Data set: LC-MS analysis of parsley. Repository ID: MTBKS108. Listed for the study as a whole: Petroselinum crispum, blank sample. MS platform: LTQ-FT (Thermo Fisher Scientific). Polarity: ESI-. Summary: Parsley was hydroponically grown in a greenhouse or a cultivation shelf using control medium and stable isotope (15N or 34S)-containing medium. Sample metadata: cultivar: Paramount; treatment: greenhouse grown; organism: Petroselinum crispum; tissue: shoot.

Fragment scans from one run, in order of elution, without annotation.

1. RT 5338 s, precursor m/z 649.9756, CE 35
- above 70% of base peak: 605.3070
- 30-70%: 561.7028,573.4727,589.2338,606.1722,613.2365,631.6693
- 10-30%: 204.1456,215.1837,293.0928,381.2194,394.2358,435.7920,463.4279,503.1452,588.1868,591.4598,592.2951,593.4462,595.2561,603.1965,603.9857,607.0673,610.5578,632.6769
- below 10%: 249.2534,323.2875,328.2980,480.4083,508.3523,527.4279,528.6041,549.4339,557.7791,575.8138,614.4857

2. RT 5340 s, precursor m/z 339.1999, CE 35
- above 70% of base peak: 182.9693
- 10-30%: 275.2015,295.1310,321.2864
- below 10%: 119.1358,169.9693,184.0593,197.1342,198.0254,211.1325,211.9833,225.0822,239.0405,253.0368,297.3431,322.3753,323.2723,324.1602

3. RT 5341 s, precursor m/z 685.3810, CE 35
- above 70% of base peak: 279.2394,639.1696
- 10-30%: 249.2780,255.1047,280.2101,423.3884,597.1580,624.1389,641.6315,666.3886
- below 10%: 248.1239,265.2877,339.3887,407.2097,412.3251,425.1113,431.2654,467.2460,478.4460,483.2204,484.9742,508.5398,511.1230,520.1507,521.3672,525.4656,539.7146,581.1059,619.2250,622.3613,625.3073,640.5934,644.8133,649.2634,667.4403,669.4547

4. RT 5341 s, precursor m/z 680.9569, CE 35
- above 70% of base peak: 277.2722
- 30-70%: 280.9824,421.0303,635.5469,636.3508,662.6193
- 10-30%: 211.2584,219.1218,251.1759,318.9996,331.0195,381.1848,397.3774,448.3524,449.4949,466.9817,480.9835,519.0723,596.3983,605.8443,637.3743,643.5621,663.5378
- below 10%: 255.0370,350.0352,405.4968,412.3409,431.1160,435.4786,575.4258,576.4022,617.6793,621.7985,625.4244,638.4678,645.5950

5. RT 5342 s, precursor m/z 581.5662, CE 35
- above 70% of base peak: 563.1880
- 30-70%: 280.9163,381.1309,521.4011
- 10-30%: 329.3636,331.0735,449.0952,465.5590,469.2730,503.3493,534.9435,537.5242,538.1390,547.4589,560.8381,564.0482
- below 10%: 285.7672,316.9318,319.1265,352.8111,373.7419,375.2146,399.3256,409.7505,419.2177,453.4045,467.5295,477.7222,483.3037,491.4573,501.7546,507.2393,519.6221,545.1144,553.5375,554.4510

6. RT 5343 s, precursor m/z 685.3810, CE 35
- above 70% of base peak: 279.2797,639.2220
- 30-70%: 249.2075
- 10-30%: 255.2826,423.2857,638.4891,649.4532,667.2525
- below 10%: 280.2907,323.2514,340.1368,343.3809,353.0162,388.8477,399.3334,407.0255,419.3204,448.2304,457.4789,467.4645,474.3466,485.0472,581.1362,584.3996,587.7083,599.0546,607.9481,611.0580,618.7026,625.4235,637.6985,641.2933,645.2616,666.2236,668.1359,670.2888

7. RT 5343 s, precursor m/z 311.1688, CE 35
- above 70% of base peak: 183.0396
- 30-70%: 183.9767,293.3041
- 10-30%: 247.1581,267.2414
- below 10%: 170.0032,185.1115,196.9395,198.0482,242.9344,251.2974,268.0841,269.0994,283.3085,294.9677

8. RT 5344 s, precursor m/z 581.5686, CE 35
- above 70% of base peak: 563.4079
- 30-70%: 281.0710,381.0544,523.5814
- 10-30%: 268.9766,331.1587,534.9400,537.6404,545.5919,550.3919,564.4526
- below 10%: 199.1376,282.1282,295.0769,318.9641,342.4078,425.4804,439.3829,465.1721,467.4169,475.8978,491.3814,497.2990,501.3356,507.7029,518.6990,519.7164,521.4886,533.1982,533.9449,539.1628,547.4126,553.3182,561.9176,565.1384,571.7306

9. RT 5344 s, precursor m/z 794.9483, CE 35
- above 70% of base peak: 730.9797
- 10-30%: 748.4654
- below 10%: 458.4093,750.7617,751.5486,775.0391

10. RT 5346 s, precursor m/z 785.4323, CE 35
- above 70% of base peak: 456.2362
- 10-30%: 454.1841,458.4720,652.4371,708.3597,726.3433,742.0840,742.8737,750.0751,763.7697,768.5756
- below 10%: 250.2160,260.7457,323.3402,327.0001,336.3040,416.9885,455.4621,504.6909,520.6238,522.9550,603.8002,605.9278,654.3401,683.1268,687.5809,702.3287,711.8337,712.6290,722.1877,739.7026,740.7939,748.7401,765.8317,766.9083,771.5580

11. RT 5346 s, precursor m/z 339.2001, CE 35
- above 70% of base peak: 182.9334
- 30-70%: 321.1984
- 10-30%: 184.0672
- below 10%: 170.0047,197.0567,212.0319,224.9820,235.2605,239.1085,271.3068,275.1856,281.2943,293.1177,295.3449,297.2085,323.2958

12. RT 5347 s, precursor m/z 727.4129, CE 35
- above 70% of base peak: 681.2402
- 30-70%: 642.8936,663.0642,709.4351
- 10-30%: 228.9159,329.0413,501.2133,515.2958,553.4433,567.8458,626.1729,647.3150,667.2834,676.9514,683.6972,691.4869,708.5110,712.0714
- below 10%: 243.1217,277.1034,309.3152,443.1874,447.1060,481.0055,489.2462,493.3312,499.7597,527.6221,560.5441,636.9892,639.5283,645.4149,661.1303,682.9714,690.6689,711.3542

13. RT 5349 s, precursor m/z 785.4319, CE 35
- above 70% of base peak: 454.9232,707.1959,767.3369
- 30-70%: 285.1664,313.8099,457.2913,475.4906,621.0858,741.1056
- 10-30%: 253.0714,284.1061,293.1101,303.0048,412.0751,434.0450,477.0765,495.5165,531.3575,534.3203,539.3867,591.0740,600.0762,609.1675,615.6546,616.4420,645.4666,661.5624,681.5201,699.4534,719.2004,725.0060,739.3177,749.6857,753.5184,765.5551,766.5621

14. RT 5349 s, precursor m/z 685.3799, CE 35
- above 70% of base peak: 279.2338
- 30-70%: 640.2957
- 10-30%: 255.2351,256.2484,280.3043,639.6880,667.6522
- below 10%: 249.2907,253.1981,281.1075,390.1390,406.4789,408.4560,409.4492,422.3092,423.2916,424.0828,449.4540,451.0419,479.3817,523.0725,547.3715,579.4064,588.5047,624.5717,625.3467,628.1216,632.5192,638.9136,641.8549,643.9980,649.6044,650.5429,656.6010,668.4975,671.2247

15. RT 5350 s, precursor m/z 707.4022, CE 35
- above 70% of base peak: 475.1995
- 30-70%: 221.1427,253.1728,457.2371,688.9241,689.7315
- 10-30%: 239.2128,277.2556,281.2373,593.1465,621.1822,647.4778,648.7289,663.3996
- below 10%: 371.2244,383.3877,423.3998,445.4037,453.2913,471.3400,491.3415,499.2183,525.3691,529.5036,545.3800,547.5751,605.7236,619.4362,622.7607,625.2689,627.8048,629.3753,660.9838,662.6636,686.9423,697.7239

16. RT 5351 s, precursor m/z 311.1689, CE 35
- above 70% of base peak: 182.9609,184.1158
- 30-70%: 293.1312
- 10-30%: 247.2336,249.2678,267.2366
- below 10%: 168.9467,170.0221,185.0265,197.1665,198.0277,241.1365,243.1318,248.1359,251.3061,255.2509,265.1127,268.0213,269.0279,283.2277,295.2400,296.2435

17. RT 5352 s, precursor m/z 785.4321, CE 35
- above 70% of base peak: 454.2834,455.3987
- 30-70%: 457.4229,653.5735,707.2535,764.9802,767.2979
- 10-30%: 240.9997,325.1374,329.1670,506.3312,533.1010,538.6832,563.5705,617.0557,648.9566,651.4780,656.8406,667.1586,673.2286,701.4482,717.2727,717.9446,720.8268,722.8339,723.4541,724.6089,725.3397,727.2164,739.6795,740.7991,749.0969,749.7843,751.5021,769.4373
- below 10%: 297.2471

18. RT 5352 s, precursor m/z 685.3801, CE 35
- above 70% of base peak: 279.3185,640.1069
- 10-30%: 255.3079,423.3246,639.4831,667.5948,669.3894
- below 10%: 235.2178,253.2121,267.2501,281.3508,284.1888,313.3368,356.1284,367.3604,371.9771,374.2103,408.3004,422.3253,424.3238,484.7734,494.5435,517.8204,559.4147,566.0739,599.6047,602.4795,623.4013,624.8290,626.1773,640.7150,642.3564,650.4636,657.6685,666.0296,670.7314

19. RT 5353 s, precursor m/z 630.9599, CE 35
- above 70% of base peak: 281.1224,331.0291,381.0892
- 30-70%: 199.1377,431.0839,563.2491,612.4999
- 10-30%: 269.0024,279.2147,318.9719,329.1357,338.1154,369.1220,447.1523,476.8279,545.8984,546.6928,584.2612,586.5203,590.9132,595.8081,597.4765,613.4061
- below 10%: 331.9567,370.6600,387.3508,448.5287,510.8308,515.0114,529.0858,556.5078,561.5530,584.9435,587.6103,594.2407,600.1671

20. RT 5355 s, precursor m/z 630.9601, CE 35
- above 70% of base peak: 331.0304
- 30-70%: 281.0025,381.0834,431.1831,563.1506,612.3792
- 10-30%: 199.0554,218.8938,280.1645,318.7523,369.0522,406.1505,447.8226,455.3646,480.9474,546.9447,569.2495,587.6215,622.8290
- below 10%: 269.0656,279.2180,282.0436,314.2658,337.2244,343.1282,349.0856,372.4606,418.4564,447.1639,462.3099,471.2313,525.5685,566.2999,571.9675,585.6885,594.3961

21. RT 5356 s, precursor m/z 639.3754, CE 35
- above 70% of base peak: 249.1127
- 30-70%: 393.6784,581.5816,592.8348,620.6157
- 10-30%: 235.1572,363.1974,389.3576,407.1266,447.0536,459.2704,469.2518,477.3369,525.7111,531.0784,545.4831,563.5433,577.3154,578.6599,579.2672,590.9951,593.5588,603.2465,605.5112,607.1735,621.5764
- below 10%: 387.3340,397.3002,400.1830,486.8151,503.4788,555.0547,571.2027,576.5584,600.0757,609.0849

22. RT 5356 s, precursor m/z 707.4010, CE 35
- above 70% of base peak: 475.3234
- 30-70%: 457.1808
- 10-30%: 221.1788,239.1356,279.2805,427.5039,621.4546,663.4001,689.0363,689.7072
- below 10%: 211.0231,253.1192,296.8428,313.2396,375.0541,392.2849,447.2697,465.4532,471.3707,481.6598,489.1161,497.4901,513.3696,545.3161,559.1434,591.8574,601.1813,612.2825,625.4741,627.6765,641.1218,647.2051,648.6392,660.7108,686.7222,707.3913

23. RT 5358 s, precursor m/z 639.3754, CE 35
- above 70% of base peak: 249.2212
- 30-70%: 485.1935,621.3306
- 10-30%: 359.0794,389.3953,403.2596,407.0709,421.6554,446.0670,461.1169,477.0054,478.5132,493.5733,501.1721,548.4797,578.9877,579.8611,581.5678,592.5909,595.1406,605.4764
- below 10%: 235.0704,254.8810,338.3922,370.2942,409.4500,465.6815,467.3604,481.5403,547.2807,559.3616,563.1974,565.8076,571.1215,595.8802,618.3409

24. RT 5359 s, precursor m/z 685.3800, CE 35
- above 70% of base peak: 641.2936
- 30-70%: 643.1125
- 10-30%: 250.3077,280.1512,486.7529,587.2253,640.0481,666.9053,668.7870
- below 10%: 240.9465,251.2698,256.2468,259.2751,279.0927,333.1988,388.8839,403.9713,423.3807,424.2034,427.2282,432.5165,455.2374,515.2767,530.5234,550.4046,555.3024,574.9874,599.5937,611.3596,623.6376,625.2921,627.4611,628.8046,642.1545,651.3697,657.3366

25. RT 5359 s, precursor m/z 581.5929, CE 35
- above 70% of base peak: 563.3074
- below 10%: 280.8655,318.8922,331.0956,381.0870,441.3215,487.1398,495.2768,503.7307,521.0876,535.1773,537.2296,545.0478,547.7429,564.2383

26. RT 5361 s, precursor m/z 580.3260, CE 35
- above 70% of base peak: 562.2844
- below 10%: 365.2825,380.9189

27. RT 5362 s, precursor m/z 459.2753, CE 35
- above 70% of base peak: 144.9442
- 10-30%: 313.2599,415.5029,441.2035,443.5007
- below 10%: 162.9618,191.0653,253.0756,383.2502,399.1048

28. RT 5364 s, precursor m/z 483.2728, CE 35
- above 70% of base peak: 255.3107
- below 10%: 153.0321,227.0409,391.3224,465.4686

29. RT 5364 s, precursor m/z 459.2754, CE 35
- above 70% of base peak: 145.0509
- 10-30%: 441.1688
- below 10%: 163.0212,191.0114,313.2809,341.1528,399.4834,415.2029,430.9928,443.3837

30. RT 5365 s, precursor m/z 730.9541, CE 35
- above 70% of base peak: 281.1325,684.5408,687.4454
- 30-70%: 218.8720,331.0421,652.5004,662.2692,678.3112,685.6765,686.3034,713.0919
- 10-30%: 226.9345,277.3053,319.2836,369.0493,380.8789,404.1960,409.2958,434.1330,436.6561,471.3885,531.1934,564.1622,580.9590,605.2531,665.0779,666.1555,667.9399,669.4245,696.3281,701.2766,708.6511,710.0877,713.9335,714.8338
- below 10%: 629.1716

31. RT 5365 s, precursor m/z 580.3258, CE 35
- above 70% of base peak: 562.2927
- below 10%: 365.3157

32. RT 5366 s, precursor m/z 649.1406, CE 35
- above 70% of base peak: 605.2565
- 10-30%: 630.1700,631.5338
- below 10%: 296.7333,367.2195,390.0073,423.4562,427.4527,519.3693,543.5194,551.4390,565.3422,575.3088,577.4391,584.6413,585.2592,588.2260,591.5738,593.0418,594.4061,603.3633,613.2595,619.6096,632.3817

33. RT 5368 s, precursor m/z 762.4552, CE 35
- above 70% of base peak: 702.4402
- 10-30%: 631.4362
- below 10%: 716.0751,717.7256,742.9663

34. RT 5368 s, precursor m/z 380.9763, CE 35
- above 70% of base peak: 337.3422,363.2064
- 30-70%: 338.3392,362.3104
- 10-30%: 168.8777,180.9057,219.1483,231.0428,232.9809,245.9762,249.2422,303.2515,311.3357,312.0189,313.3307,319.2146,321.3484,335.3791,349.3672
- below 10%: 147.9552,160.9500,183.0640,189.0387,227.0358,241.1726,269.3351,276.1225,289.2522,305.9223,306.9626,309.3732,327.2852,341.1006,346.3987,361.1110,366.0202

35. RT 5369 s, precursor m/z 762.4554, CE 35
- above 70% of base peak: 702.3727
- 10-30%: 631.4537,742.8360
- below 10%: 717.9052,743.7223,744.5423

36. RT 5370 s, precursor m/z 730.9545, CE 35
- above 70% of base peak: 712.8203
- 30-70%: 268.9978,281.0638,330.9813,381.0078,503.2740,531.1630,672.5578,684.3358,687.2354,699.7357,721.3347
- 10-30%: 263.1027,368.3585,369.1730,375.0663,386.2041,418.9985,431.2932,442.6877,471.4911,593.0060,599.6721,611.7891,631.4199,639.2098,650.7286,661.8416,666.4605,670.6174,685.7606,690.8745,694.6971,704.0261,713.6978,716.0782

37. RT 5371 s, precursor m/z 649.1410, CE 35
- above 70% of base peak: 605.2400
- 10-30%: 577.4912,630.0209
- below 10%: 320.6794,412.2244,451.2375,451.8402,458.8917,477.5175,493.3854,531.3465,543.6045,549.4279,550.2459,564.9700,584.2508,585.3978,587.7966,589.3889,591.6238,593.5131,594.6489,595.3519,601.6026,602.7176,603.9728,607.2714,612.5296,613.6453,620.7441,631.2376

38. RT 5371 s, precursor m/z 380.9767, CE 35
- above 70% of base peak: 337.3464,362.3060,363.2855
- 30-70%: 119.0734,230.9819,249.2223,336.3604,366.2229
- 10-30%: 134.8810,169.0708,264.2133,266.9533,281.2651,295.1971,312.9831,317.1476,321.3464,333.1093,335.3987,351.2512
- below 10%: 132.8253,177.9554,182.8348,209.1328,215.2080,221.0384,233.2655,234.7963,309.1820,311.2636,315.0142,345.3065,354.1444,363.8957,365.2979,375.0014

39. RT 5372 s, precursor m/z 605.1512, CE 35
- above 70% of base peak: 269.0829,563.2426
- 30-70%: 473.2000
- 10-30%: 545.2908
- below 10%: 311.2318,431.3968,443.2377,561.3340,587.1218

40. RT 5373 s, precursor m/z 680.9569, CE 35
- above 70% of base peak: 330.9520,636.3572
- 30-70%: 449.2065,587.5920,620.9019,637.4088,662.5887
- 10-30%: 275.2903,281.0651,337.0876,381.0334,405.0567,430.9799,445.4700,447.0521,448.2957,489.3506,621.6631,661.0511,663.3687
- below 10%: 368.7823,403.4128,435.8630,474.7641,482.2703,519.2230,561.3970,577.6948,606.7304,608.1465,618.6397,623.6390,634.1959,638.2687,647.8521,648.4659
